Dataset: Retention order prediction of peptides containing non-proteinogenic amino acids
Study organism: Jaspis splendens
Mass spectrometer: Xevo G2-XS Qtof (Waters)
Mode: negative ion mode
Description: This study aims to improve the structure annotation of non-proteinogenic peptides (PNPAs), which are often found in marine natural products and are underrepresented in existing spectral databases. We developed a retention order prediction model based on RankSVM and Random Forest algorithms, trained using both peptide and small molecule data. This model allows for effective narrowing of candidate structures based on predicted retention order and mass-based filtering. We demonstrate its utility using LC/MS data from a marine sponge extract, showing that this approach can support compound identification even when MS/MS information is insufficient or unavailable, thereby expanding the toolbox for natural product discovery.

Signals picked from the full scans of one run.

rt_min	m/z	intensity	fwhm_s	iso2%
5.24	269.057	1.2e3	1	-
5.24	761.675	9.5e2	1	-
5.24	116.930	8.1e2	1	-
5.24	253.053	6.2e5	5	-
5.24	269.046	2.4e3	3	-
5.24	253.339	1.9e3	2	-
5.25	255.058	1.3e4	4	-
5.25	253.435	9.8e2	2	-
5.25	509.119	7.8e2	2	-
5.25	253.309	6.2e3	2	-
5.25	267.032	1.2e3	4	-
5.25	252.045	1.4e3	2	-
5.25	860.090	9.2e2	1	-
5.26	239.035	7.5e2	2	-
5.26	1070.151	2.4e3	1	-
5.26	607.037	9.0e2	2	-
5.26	252.042	7.8e2	2	-
5.28	1070.137	1.2e3	1	-
5.28	850.056	2.1e3	1	-
5.28	850.066	2.0e3	2	59
5.28	352.979	1.6e3	1	-
5.28	631.980	1.1e3	1	-
5.28	590.027	8.3e2	1	-
5.42	589.066	1.2e3	3	-
5.43	318.033	1.1e3	1	-
5.43	331.048	1.9e3	1	-
5.44	377.087	1.0e3	1	-
5.45	253.053	8.9e2	2	-
5.46	655.992	1.2e3	1	-
5.46	603.083	8.9e3	3	-
5.46	163.006	1.1e3	2	-
5.47	604.086	3.2e3	3	4
5.47	601.073	1.6e3	1	-
5.47	301.038	1.6e5	5	-
5.47	303.043	3.9e3	5	-
5.47	319.036	8.9e2	1	-
5.47	315.017	2.8e3	5	-
5.47	273.039	8.8e2	1	-
5.47	153.021	1.0e3	3	-
5.48	333.027	2.1e3	5	-
